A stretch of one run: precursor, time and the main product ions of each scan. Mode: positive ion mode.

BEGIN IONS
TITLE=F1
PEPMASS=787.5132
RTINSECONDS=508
787.5135 100
117.0946 8
175.1365 7
157.1075 5
233.1768 4
449.2388 3
447.2914 3
389.2545 3
186.1272 3
157.1241 3
99.0848 3
331.2133 3
565.3185 3
681.3974 3
END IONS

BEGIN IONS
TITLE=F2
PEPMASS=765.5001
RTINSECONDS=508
765.4999 100
117.0947 8
175.1366 6
389.2511 4
186.1277 4
447.2952 4
157.1259 3
157.1082 3
753.4587 3
99.0842 3
579.3349 3
233.1781 3
521.2935 2
637.3713 2
END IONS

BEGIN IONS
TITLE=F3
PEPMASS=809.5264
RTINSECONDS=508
809.5272 100
175.1366 10
117.0948 9
389.2557 6
233.1776 5
157.1068 5
447.2930 5
667.3883 4
186.1280 4
157.1254 4
725.4302 3
99.0849 3
609.3466 3
115.0792 3
END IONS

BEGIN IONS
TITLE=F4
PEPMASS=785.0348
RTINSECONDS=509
117.0950 100
781.5247 89
175.1361 62
233.1779 58
782.0295 46
781.0265 39
447.2918 37
115.0791 35
157.1098 34
505.3342 34
739.4478 33
99.0846 32
389.2497 31
158.0798 30
END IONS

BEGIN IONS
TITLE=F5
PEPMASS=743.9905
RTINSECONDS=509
743.9881 100
175.1373 7
117.0945 7
709.4360 5
233.1786 4
157.1272 4
389.2545 4
535.3025 3
447.2928 3
651.3909 3
157.1069 3
103.0424 3
313.1995 2
331.2141 2
END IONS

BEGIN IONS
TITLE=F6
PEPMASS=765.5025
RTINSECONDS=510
765.5014 100
117.0949 7
175.1356 5
389.2538 4
233.1781 4
186.1276 4
447.2919 3
753.4654 3
637.3771 3
99.0848 3
505.3362 3
115.0793 3
405.2130 3
463.2525 2
END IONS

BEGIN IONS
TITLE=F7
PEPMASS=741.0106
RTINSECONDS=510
175.1373 100
117.0944 93
99.0849 54
389.2546 51
447.2950 41
157.1245 37
233.1780 37
115.0798 36
737.5010 34
709.4350 33
505.3363 33
593.3544 31
535.3096 30
103.0436 30
END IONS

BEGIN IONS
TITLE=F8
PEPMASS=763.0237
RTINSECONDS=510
117.0951 100
175.1369 70
759.5143 58
233.1793 44
447.2962 39
760.0112 38
753.4586 36
505.3366 34
157.1232 32
389.2525 29
695.4207 26
103.0421 26
579.3380 26
563.3784 24
END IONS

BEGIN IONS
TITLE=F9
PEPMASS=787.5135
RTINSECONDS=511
787.5126 100
117.0945 8
175.1365 7
157.1084 5
233.1781 4
505.3356 4
739.4450 4
157.1255 4
158.0803 4
331.2111 4
389.2516 4
186.1293 4
99.0844 3
215.1488 3
END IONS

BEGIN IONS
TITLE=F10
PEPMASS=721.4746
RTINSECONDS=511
721.4750 100
117.0949 6
175.1368 5
389.2517 3
447.2943 3
718.4568 3
157.1081 3
433.2436 3
103.0431 3
665.4133 3
233.1746 2
186.1260 2
491.2856 2
549.3276 2
END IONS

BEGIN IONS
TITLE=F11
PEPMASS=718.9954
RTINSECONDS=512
117.0947 100
175.1362 88
103.0437 52
157.1090 45
389.2521 42
433.2417 40
447.2979 38
233.1757 37
505.3374 33
607.3687 28
665.4065 27
186.1267 26
549.3279 25
491.2852 21
END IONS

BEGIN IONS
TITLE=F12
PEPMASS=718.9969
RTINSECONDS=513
117.0957 100
175.1377 74
607.3740 38
549.3298 37
447.2957 34
505.3296 34
233.1758 32
665.4086 32
389.2527 31
375.2012 31
157.1256 31
186.1295 29
103.0429 29
115.0790 27
END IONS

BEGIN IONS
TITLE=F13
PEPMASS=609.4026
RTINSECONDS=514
606.3948 100
606.0604 69
606.7300 47
607.0638 26
117.0940 21
447.2934 15
175.1388 14
389.2557 14
313.2016 12
505.3368 11
563.3781 11
233.1799 11
451.2159 10
173.0823 9
END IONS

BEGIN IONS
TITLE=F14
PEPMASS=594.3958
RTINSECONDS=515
591.7231 100
591.3880 90
592.0621 65
117.0947 44
447.2918 32
389.2550 30
175.1375 29
592.3879 29
331.2153 24
407.1929 20
563.3710 18
505.3389 15
99.0851 15
523.2702 14
END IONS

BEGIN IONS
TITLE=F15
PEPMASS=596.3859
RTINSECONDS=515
596.3799 100
117.0942 19
389.2507 18
447.2941 16
505.3374 9
175.1355 9
313.2016 8
563.3812 8
447.2590 8
407.1932 7
506.3376 7
331.2130 6
371.2382 6
133.0911 5
END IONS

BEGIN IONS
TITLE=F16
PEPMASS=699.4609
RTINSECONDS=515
699.4619 100
117.0947 9
175.1354 4
697.4244 4
157.1279 4
697.0810 4
233.1793 4
99.0836 3
639.4324 3
670.4599 3
505.3002 3
679.4267 3
621.3840 2
133.0907 2
END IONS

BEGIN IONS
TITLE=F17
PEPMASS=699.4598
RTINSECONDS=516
699.4600 100
175.1374 4
117.0953 4
563.3409 4
389.2220 3
447.2908 3
389.2493 3
505.3289 3
670.4559 3
621.3831 3
679.4301 3
233.1772 2
157.1079 2
117.0577 2
END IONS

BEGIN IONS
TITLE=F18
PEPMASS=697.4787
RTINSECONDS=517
175.1362 100
117.0956 80
233.1769 66
670.4572 58
115.0799 49
447.2665 45
679.4282 44
563.3427 41
313.2024 40
117.0574 38
87.0490 37
639.4241 37
389.2456 35
177.1189 34
END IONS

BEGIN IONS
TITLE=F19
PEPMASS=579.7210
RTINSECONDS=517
576.7114 100
577.0475 97
577.3834 75
389.2533 40
117.0952 31
447.2927 25
175.1370 21
577.7167 20
563.3776 17
479.2474 16
371.2412 13
331.2117 11
133.0872 11
421.2031 11
END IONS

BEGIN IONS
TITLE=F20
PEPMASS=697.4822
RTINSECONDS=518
117.0948 100
175.1359 64
670.4607 58
389.2176 55
563.3450 48
389.2509 44
233.1798 42
679.4224 41
447.2962 40
505.3001 39
670.9626 36
157.1066 34
639.7628 34
694.4271 33
END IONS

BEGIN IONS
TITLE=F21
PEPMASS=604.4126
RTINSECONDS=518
447.2933 100
175.1363 90
389.2555 87
117.0953 83
313.2020 80
553.3273 61
505.3372 57
433.2674 50
563.3767 47
103.0438 40
371.2444 40
601.3766 40
601.0545 40
448.2998 37
END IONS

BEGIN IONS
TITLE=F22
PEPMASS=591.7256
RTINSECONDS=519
591.7198 100
447.2976 18
175.1362 12
389.2537 11
117.0943 11
589.0330 11
563.3762 11
505.3318 10
589.3712 9
313.1995 8
331.2135 8
233.1763 7
393.2123 6
567.3326 6
END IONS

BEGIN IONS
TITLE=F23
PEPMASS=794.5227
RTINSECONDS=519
794.5233 100
117.0955 7
175.1364 6
186.1279 4
389.2525 4
753.4619 4
695.4236 3
791.5155 3
233.1784 3
792.5136 3
521.2964 3
447.2935 3
157.1082 3
157.1280 3
END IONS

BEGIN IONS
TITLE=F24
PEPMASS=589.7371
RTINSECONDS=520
389.2502 100
117.0930 76
447.2941 74
99.0844 55
175.1383 51
563.3825 43
393.2113 43
505.3386 40
586.3761 38
331.2092 34
586.7026 33
587.0467 31
371.2463 30
556.3523 29
END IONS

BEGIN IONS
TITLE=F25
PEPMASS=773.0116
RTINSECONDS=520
773.0102 100
175.1377 9
117.0956 7
389.2516 6
447.2954 6
186.1292 5
157.1069 4
233.1790 4
709.4373 4
563.3781 4
87.0475 4
115.0784 4
651.3963 4
99.0842 3
END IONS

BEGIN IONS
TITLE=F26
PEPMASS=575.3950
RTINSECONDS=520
389.2519 100
447.2907 97
117.0954 73
175.1362 70
505.3347 70
363.1638 49
573.4319 45
349.1811 40
371.2465 40
313.2003 39
87.0495 37
483.2945 36
157.1261 35
103.0436 35
END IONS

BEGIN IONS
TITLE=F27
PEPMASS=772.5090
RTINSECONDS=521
772.5093 100
117.0953 6
175.1367 6
447.2966 5
709.4387 4
389.2567 4
186.1282 4
99.0845 4
157.1264 3
477.2701 3
505.3322 3
651.3954 3
419.2272 3
767.4792 3
END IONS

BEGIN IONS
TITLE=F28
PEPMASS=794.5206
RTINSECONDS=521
794.5210 100
117.0950 9
175.1382 8
505.3394 5
447.2932 4
695.4204 4
186.1268 4
157.1256 4
233.1781 3
389.2521 3
115.0790 3
313.2022 3
521.2961 3
563.3749 3
END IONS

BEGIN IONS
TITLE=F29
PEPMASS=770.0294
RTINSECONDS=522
117.0948 100
175.1370 80
233.1791 54
157.1264 47
115.0800 41
389.2517 41
103.0434 38
767.4814 38
157.1077 35
651.3966 34
186.1266 33
593.3510 28
535.3096 27
505.3392 27
END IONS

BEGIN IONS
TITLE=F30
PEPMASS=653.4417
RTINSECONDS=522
117.0953 100
595.4023 89
650.4145 60
175.1360 58
133.0902 53
595.7357 49
505.3343 40
157.1257 37
313.2014 36
389.2574 34
447.2969 34
233.1774 33
87.0489 31
596.0633 31
END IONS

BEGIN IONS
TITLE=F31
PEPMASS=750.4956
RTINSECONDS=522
750.4948 100
747.8188 14
747.4882 10
748.1545 8
117.0947 7
175.1362 6
748.4901 5
447.2960 4
157.1247 4
233.1781 3
389.2525 3
491.2894 3
103.0432 3
186.1280 3
END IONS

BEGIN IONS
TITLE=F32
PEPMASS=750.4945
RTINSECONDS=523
750.4948 100
747.4862 11
747.8166 11
748.1548 8
117.0944 8
175.1356 5
389.2513 4
748.4879 4
186.1274 4
447.2939 4
607.3676 4
665.4111 4
723.4459 3
233.1789 3
END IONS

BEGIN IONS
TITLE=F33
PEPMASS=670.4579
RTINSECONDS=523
670.4578 100
447.2915 9
389.2529 8
117.0953 8
505.3346 7
610.4080 7
610.0720 6
668.7458 5
175.1358 5
563.3787 4
331.2081 3
610.7388 3
233.1793 3
667.7340 3
END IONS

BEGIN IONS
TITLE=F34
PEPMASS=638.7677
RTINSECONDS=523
117.0945 100
175.1355 85
133.0890 76
447.2922 63
389.2539 49
563.3734 46
505.3380 44
115.0793 44
157.1268 38
313.1995 37
233.1768 35
487.3277 32
177.1168 31
635.3972 31
END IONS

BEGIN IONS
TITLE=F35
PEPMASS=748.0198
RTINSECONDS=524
745.1821 100
117.0949 88
175.1364 87
745.5142 78
744.8467 63
233.1774 59
745.8531 48
447.2931 46
157.1263 45
186.1283 40
389.2523 36
491.2811 33
607.3668 32
87.0475 32
END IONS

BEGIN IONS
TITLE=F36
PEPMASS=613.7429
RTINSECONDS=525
610.7343 100
611.0688 86
611.4025 62
447.2965 23
611.7346 22
175.1367 20
505.3362 19
117.0942 18
389.2548 17
407.1923 15
612.0723 14
233.1762 13
157.1253 11
331.2113 11
END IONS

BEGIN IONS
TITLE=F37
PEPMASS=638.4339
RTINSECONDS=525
117.0948 100
447.2940 76
175.1364 74
389.2540 71
133.0902 67
505.3349 63
635.7509 45
563.3778 45
635.4138 42
313.2050 36
233.1770 35
177.1159 32
371.2389 31
636.4046 31
END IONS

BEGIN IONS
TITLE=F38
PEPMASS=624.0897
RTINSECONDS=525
117.0946 100
175.1356 91
622.0316 83
621.4110 80
620.7293 69
447.2921 67
389.2561 66
133.0896 60
313.2000 54
157.1231 51
99.0853 47
505.3359 45
621.0660 39
177.1189 37
END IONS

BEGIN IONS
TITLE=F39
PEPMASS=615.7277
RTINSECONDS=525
615.7313 100
447.2938 14
117.0951 13
389.2513 10
505.3348 9
175.1356 8
313.1989 7
103.0432 7
563.3712 7
233.1780 6
505.3027 5
447.2632 5
407.1879 5
592.3593 5
END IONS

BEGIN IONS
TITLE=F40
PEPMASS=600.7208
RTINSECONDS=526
600.7191 100
447.2934 16
117.0947 13
389.2533 11
175.1355 9
505.3380 8
563.3782 7
103.0428 6
99.0854 6
363.1696 6
133.0896 6
425.2462 6
331.2136 6
421.2048 6
END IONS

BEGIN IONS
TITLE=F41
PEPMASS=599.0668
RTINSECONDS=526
596.0584 100
596.3931 99
596.7281 50
447.2949 31
117.0946 25
505.3358 23
597.0633 20
389.2520 19
175.1361 17
103.0422 17
331.2152 17
313.2051 14
363.1682 14
563.3781 13
END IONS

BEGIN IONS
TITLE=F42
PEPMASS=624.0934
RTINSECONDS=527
117.0949 100
447.2930 92
389.2563 85
621.4148 82
505.3327 79
622.0338 70
175.1349 60
133.0899 49
563.3739 44
233.1774 44
611.3613 40
99.0843 38
177.1145 35
313.2007 35
END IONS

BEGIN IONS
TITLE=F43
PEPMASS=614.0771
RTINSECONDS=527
611.0696 100
610.7341 85
611.4051 74
611.7347 21
117.0954 20
389.2499 16
612.0716 13
175.1361 13
447.2891 8
313.1973 8
563.3798 7
99.0848 7
389.2172 6
505.3370 6
END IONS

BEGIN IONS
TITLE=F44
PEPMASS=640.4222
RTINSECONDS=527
640.4206 100
638.3868 18
447.2911 17
117.0945 15
638.7209 13
175.1381 13
389.2556 13
563.3796 12
505.3359 12
637.3956 11
637.6788 8
621.4195 7
313.2036 7
585.3953 7
END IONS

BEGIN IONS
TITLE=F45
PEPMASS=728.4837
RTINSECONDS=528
728.4829 100
117.0947 8
447.2950 5
175.1376 5
447.2602 4
699.4828 4
679.4227 3
389.2475 3
563.3465 3
157.1064 3
233.1773 3
505.3080 3
699.9829 3
505.3308 3
END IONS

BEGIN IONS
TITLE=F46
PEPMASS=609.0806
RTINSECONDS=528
117.0952 100
389.2535 84
447.2921 62
505.3352 61
175.1356 54
563.3799 49
605.7215 38
331.2126 37
133.0895 36
115.0796 36
313.2026 35
606.3997 30
448.3027 29
606.0657 29
END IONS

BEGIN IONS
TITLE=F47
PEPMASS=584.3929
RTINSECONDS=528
299.1422 100
582.3713 23
581.7135 19
581.3806 18
300.1463 15
582.0507 8
582.8716 8
117.0949 7
389.2514 6
447.2908 6
313.2024 4
582.7182 4
99.0837 4
331.2119 4
END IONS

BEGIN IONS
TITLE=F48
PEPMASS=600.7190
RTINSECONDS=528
600.7207 100
447.2935 18
117.0946 18
389.2543 14
175.1360 11
331.2114 9
563.3726 7
505.3333 7
233.1801 7
595.3394 7
393.2131 6
479.2489 6
454.2696 6
541.3304 6
END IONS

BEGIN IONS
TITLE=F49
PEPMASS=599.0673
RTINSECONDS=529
596.3945 100
596.0594 82
596.7259 56
597.0622 18
389.2543 17
117.0953 12
447.2990 10
175.1356 8
597.3995 8
363.1678 8
331.2144 7
133.0925 7
595.7136 7
505.3355 6
END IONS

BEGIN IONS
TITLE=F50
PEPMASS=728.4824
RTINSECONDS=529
728.4836 100
117.0950 8
175.1364 6
447.2939 5
389.2531 4
505.3060 4
233.1771 3
389.2182 3
157.1081 3
621.3914 3
699.4776 3
157.1251 3
563.3453 3
186.1276 3
END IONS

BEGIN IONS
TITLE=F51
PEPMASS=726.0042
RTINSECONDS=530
722.4926 100
117.0949 96
175.1365 80
447.2938 49
389.2541 45
99.0843 39
233.1795 39
505.3296 37
563.3446 37
447.2627 35
621.3849 34
722.9833 34
505.3047 32
722.7967 31
END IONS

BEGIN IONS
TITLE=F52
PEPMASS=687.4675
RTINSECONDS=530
117.0955 100
133.0903 75
629.7577 60
629.4250 54
684.4427 44
177.1174 44
157.1273 43
175.1374 41
684.9503 37
685.4534 36
99.0833 36
447.2929 35
115.0789 33
233.1794 32
END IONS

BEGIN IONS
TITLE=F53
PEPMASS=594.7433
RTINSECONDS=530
447.2960 100
389.2531 98
117.0941 83
175.1371 56
505.3346 53
313.2027 49
133.0898 37
331.2122 33
157.1274 31
592.3821 30
563.3731 29
591.3816 28
581.3505 27
115.0801 27
END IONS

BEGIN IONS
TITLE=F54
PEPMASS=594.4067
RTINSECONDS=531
117.0952 100
447.2886 93
389.2461 75
505.3340 70
175.1350 59
313.2032 56
591.3850 56
115.0791 55
349.1857 52
563.3658 50
331.2150 39
581.3435 35
407.2281 32
591.7178 31
END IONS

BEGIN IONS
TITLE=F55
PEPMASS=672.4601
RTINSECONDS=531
670.4589 100
669.4451 22
669.9521 15
175.1356 9
117.0954 8
133.0905 6
389.2504 6
615.0828 5
669.7668 5
614.7478 5
89.0643 4
447.2962 4
670.1082 4
463.2891 4
END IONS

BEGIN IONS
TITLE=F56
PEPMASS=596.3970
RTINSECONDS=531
596.3950 100
447.2924 16
389.2536 14
117.0956 13
505.3383 12
175.1355 10
563.3768 9
313.2013 7
133.0892 7
349.1868 6
115.0798 6
331.2111 5
390.2566 5
476.2935 4
END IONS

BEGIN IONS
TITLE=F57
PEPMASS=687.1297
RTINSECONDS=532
117.0946 100
629.4212 89
629.7574 89
175.1354 78
684.1093 74
684.4445 71
133.0908 63
447.2958 58
685.4485 52
177.1155 51
683.7676 51
685.2144 50
505.3377 48
233.1760 45
END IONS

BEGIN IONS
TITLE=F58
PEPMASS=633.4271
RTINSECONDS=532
630.4062 100
630.0706 87
447.2950 86
630.7424 78
175.1351 72
99.0844 56
389.2536 55
117.0944 54
133.0894 47
103.0446 47
505.3199 45
631.0775 44
621.4200 38
331.1077 37
END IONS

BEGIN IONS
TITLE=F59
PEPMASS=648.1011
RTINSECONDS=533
645.0932 100
644.7578 76
645.4274 47
645.7613 29
117.0949 20
175.1364 17
447.2963 11
590.4021 9
389.2562 9
115.0803 8
563.3782 8
646.0908 8
505.3365 7
157.1270 5
END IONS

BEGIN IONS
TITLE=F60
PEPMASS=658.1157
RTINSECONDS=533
117.0955 100
175.1363 54
447.2932 46
133.0909 44
99.0847 41
505.3385 39
655.0937 38
233.1768 33
389.2523 31
331.2132 31
654.7681 29
87.0499 28
655.4263 25
115.0805 24
END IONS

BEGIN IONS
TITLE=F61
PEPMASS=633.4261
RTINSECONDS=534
630.4176 100
630.0811 70
630.7496 55
117.0956 48
175.1370 25
389.2551 23
447.2953 23
505.3307 21
631.0839 20
115.0790 20
133.0906 16
563.3489 15
331.2114 15
407.1919 14
END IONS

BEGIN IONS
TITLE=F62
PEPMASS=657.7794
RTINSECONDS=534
117.0948 100
447.2949 83
505.3327 66
175.1378 65
389.2509 62
133.0898 61
655.0829 61
655.4310 58
654.7625 48
563.3809 47
115.0789 41
177.1176 37
313.2023 36
621.4202 36
END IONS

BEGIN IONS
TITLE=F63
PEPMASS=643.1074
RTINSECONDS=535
117.0942 100
175.1380 90
640.0825 80
640.4215 79
133.0897 68
389.2545 61
640.7560 55
447.2909 45
505.3323 45
115.0788 41
233.1793 38
87.0467 37
563.3782 36
157.1229 36
END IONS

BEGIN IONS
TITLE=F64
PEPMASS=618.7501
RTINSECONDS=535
615.7369 100
389.2540 58
615.3989 53
175.1375 51
616.4117 47
117.0951 42
616.0751 41
447.2950 34
505.3342 30
363.1671 29
133.0910 28
331.2128 28
390.2614 27
563.3776 27
END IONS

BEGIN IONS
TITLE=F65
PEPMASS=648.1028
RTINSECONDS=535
645.0928 100
644.7587 71
645.4265 53
645.7597 30
590.4038 11
117.0948 10
646.0933 10
590.0662 9
447.2952 8
389.2526 6
115.0799 5
175.1377 5
133.0895 5
505.3390 5
END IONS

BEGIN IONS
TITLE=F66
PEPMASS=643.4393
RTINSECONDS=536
117.0955 100
505.3368 67
175.1377 62
640.4188 60
447.2975 56
389.2506 53
89.0632 45
99.0844 44
621.4197 43
115.0794 36
233.1765 36
133.0897 32
177.1207 31
563.3726 29
END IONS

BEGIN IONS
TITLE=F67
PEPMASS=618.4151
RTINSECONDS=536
615.4059 100
615.7411 98
616.0735 59
117.0957 33
447.2945 26
175.1372 26
616.4048 23
389.2513 20
313.2025 19
363.1676 17
233.1799 15
505.3338 15
563.3789 15
133.0897 14
END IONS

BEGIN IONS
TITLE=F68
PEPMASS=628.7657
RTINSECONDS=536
117.0944 100
625.4030 78
625.7459 71
389.2527 68
175.1383 64
331.1063 61
447.2955 50
563.3779 46
626.0823 43
505.3323 42
133.0897 37
115.0793 31
177.1176 30
313.2032 29
END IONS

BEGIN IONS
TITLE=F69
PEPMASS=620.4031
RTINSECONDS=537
620.4016 100
117.0950 15
447.2948 14
389.2558 14
505.3361 10
175.1367 10
313.2009 9
363.1640 8
563.3778 7
371.2443 7
483.2894 6
115.0789 6
331.2137 5
133.0893 5
END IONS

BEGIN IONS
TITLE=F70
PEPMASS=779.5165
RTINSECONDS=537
779.5193 100
117.0941 11
175.1367 10
389.2521 8
447.2984 7
776.4990 7
99.0849 6
505.3368 6
157.1267 5
157.1076 5
233.1782 5
722.8124 4
723.4775 4
115.0801 4
END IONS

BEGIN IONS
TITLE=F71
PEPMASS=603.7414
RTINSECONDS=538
600.7290 100
601.4003 89
601.0627 86
447.2955 53
389.2545 52
117.0944 46
505.3333 38
175.1358 31
115.0788 25
563.3736 25
601.7321 24
87.0488 23
377.1815 22
490.2997 21
END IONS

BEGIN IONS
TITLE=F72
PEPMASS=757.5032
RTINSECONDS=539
757.5034 100
117.0947 12
175.1371 8
447.2945 7
186.1275 6
505.3297 5
389.2539 5
157.1257 5
563.3744 4
621.3909 4
233.1786 4
737.4760 4
115.0801 4
679.4347 3
END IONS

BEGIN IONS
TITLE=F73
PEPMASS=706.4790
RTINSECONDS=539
117.0948 100
133.0893 60
175.1369 51
177.1175 48
703.4568 43
87.0484 42
89.0643 41
99.0849 41
115.0786 40
157.1264 40
703.7916 37
233.1765 30
703.1129 28
447.2926 27
END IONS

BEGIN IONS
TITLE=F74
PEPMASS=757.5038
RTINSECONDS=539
757.5021 100
117.0945 12
175.1377 11
447.2928 7
389.2559 7
233.1785 6
186.1272 6
679.4530 6
737.4894 5
563.3763 5
157.1088 5
157.1254 5
505.3323 5
621.4156 5
END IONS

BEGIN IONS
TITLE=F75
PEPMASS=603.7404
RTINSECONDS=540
601.0676 100
600.7307 89
601.3981 65
601.7374 30
389.2547 18
447.2912 16
87.0488 11
117.0950 10
175.1375 10
331.2102 10
602.0684 10
505.3365 10
313.2013 10
600.3796 9
END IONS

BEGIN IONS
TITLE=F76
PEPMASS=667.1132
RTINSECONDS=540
117.0946 100
664.4354 99
664.0956 80
103.0427 50
664.7669 49
447.2935 46
115.0789 43
87.0489 43
175.1359 40
665.4548 40
665.0839 40
133.0888 39
605.0813 39
505.3262 38
END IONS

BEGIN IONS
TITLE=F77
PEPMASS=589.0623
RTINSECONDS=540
299.1422 100
300.1437 84
586.0536 65
301.1545 52
586.3901 52
586.7222 46
117.0949 31
447.2927 27
389.2512 24
175.1351 21
313.2026 20
103.0415 13
331.2097 11
587.0596 11
END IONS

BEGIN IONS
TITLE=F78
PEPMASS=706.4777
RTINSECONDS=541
117.0947 100
133.0893 67
175.1367 61
649.1075 50
703.4509 47
703.7912 45
505.3306 42
177.1161 41
87.0484 38
157.1241 35
89.0628 34
115.0777 33
648.7708 32
649.4354 31
END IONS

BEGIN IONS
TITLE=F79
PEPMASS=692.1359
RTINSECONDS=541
117.0953 100
175.1363 98
133.0902 82
689.1190 71
505.3302 52
447.2942 50
688.7828 49
689.4460 49
99.0853 48
389.2527 47
563.3777 47
233.1782 45
621.4171 43
177.1163 41
END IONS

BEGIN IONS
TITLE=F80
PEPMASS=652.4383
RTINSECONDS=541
649.4163 100
649.7507 88
175.1363 66
117.0957 62
650.0870 50
650.4070 46
447.2914 43
157.1252 37
99.0838 37
133.0894 36
505.3402 32
630.7526 31
563.3716 30
650.7500 29
END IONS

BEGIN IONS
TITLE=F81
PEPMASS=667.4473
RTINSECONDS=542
664.4362 100
664.0991 95
664.7737 76
117.0952 47
175.1357 39
665.1013 35
133.0892 31
447.2971 27
665.4435 24
389.2532 23
177.1163 19
505.3302 19
233.1761 18
89.0639 18
END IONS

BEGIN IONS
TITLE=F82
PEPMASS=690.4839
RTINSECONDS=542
688.4429 100
688.1097 96
688.7828 84
117.0950 81
175.1370 74
133.0899 49
447.2920 45
505.3380 45
115.0794 42
157.1261 39
99.0839 38
687.4267 37
563.3740 37
233.1773 34
END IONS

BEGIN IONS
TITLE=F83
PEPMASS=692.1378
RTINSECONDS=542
117.0946 100
175.1372 73
447.2933 70
133.0891 60
689.1127 54
99.0848 48
233.1788 45
157.1261 45
505.3336 45
177.1164 44
115.0793 42
688.7798 41
563.3819 41
688.4467 38
END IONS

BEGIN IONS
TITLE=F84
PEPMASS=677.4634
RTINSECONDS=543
674.4395 100
117.0957 92
133.0899 78
175.1369 75
674.1036 65
674.7735 50
177.1158 46
115.0793 40
447.2867 38
505.3329 36
389.2505 36
157.1251 35
87.0483 35
637.4124 32
END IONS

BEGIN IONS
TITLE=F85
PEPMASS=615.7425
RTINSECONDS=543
615.7426 100
389.2517 18
447.2917 18
117.0944 15
175.1366 14
505.3318 12
563.3766 10
87.0481 8
476.2988 8
313.2014 8
331.2090 7
99.0835 7
418.2567 6
233.1800 6
END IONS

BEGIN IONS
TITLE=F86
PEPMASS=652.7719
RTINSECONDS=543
649.7632 100
649.4255 87
117.0954 81
650.0962 80
650.4202 57
447.2914 55
505.3008 37
389.2516 37
233.1780 37
505.3271 35
175.1384 35
157.1271 34
103.0426 33
87.0480 28
END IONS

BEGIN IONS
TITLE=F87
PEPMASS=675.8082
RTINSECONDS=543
117.0949 100
674.1019 89
133.0890 60
175.1364 56
673.7662 55
673.4330 52
89.0639 50
505.3317 42
87.0488 41
157.1261 39
233.1763 38
115.0797 36
177.1159 33
447.2911 33
END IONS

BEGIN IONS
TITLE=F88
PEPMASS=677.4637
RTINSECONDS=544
117.0943 100
674.4515 87
133.0897 87
175.1360 76
177.1151 63
115.0789 57
89.0644 57
447.2884 57
157.1265 54
674.1096 51
674.7735 51
505.3378 46
87.0485 46
233.1777 46
END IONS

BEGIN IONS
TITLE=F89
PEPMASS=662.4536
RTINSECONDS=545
659.4279 100
659.7646 76
117.0949 72
175.1364 67
660.1068 58
133.0910 50
157.1270 44
177.1167 38
505.3314 35
563.3812 34
389.2535 32
89.0640 32
660.4388 31
447.2927 28
END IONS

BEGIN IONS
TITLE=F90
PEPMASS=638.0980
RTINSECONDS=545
635.0880 100
634.7477 81
447.2954 79
117.0949 74
635.4151 67
87.0484 66
505.3340 55
635.7495 52
389.2536 50
175.1361 47
635.1479 45
103.0434 36
115.0794 35
99.0844 30
END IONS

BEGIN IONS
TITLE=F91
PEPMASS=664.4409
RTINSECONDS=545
664.4397 100
117.0949 13
661.7521 11
133.0891 11
661.4207 11
175.1365 10
662.4141 7
389.2481 7
662.0848 7
563.3722 6
157.1270 6
447.2929 6
609.4081 6
505.3336 6
END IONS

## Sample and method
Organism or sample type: Mus musculus
MS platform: impact
Sample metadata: extract: 50% methanol; time: day 21 post-infection; health: Chagas disease (infected); infection phase: post; latitude and longitude as deposited: 32.84 N, 117.26 W; treatment: Trypanosoma cruzi infection (CL+Luc); material: feces; method: LC-MS C18 positive ESI, maXis Impact
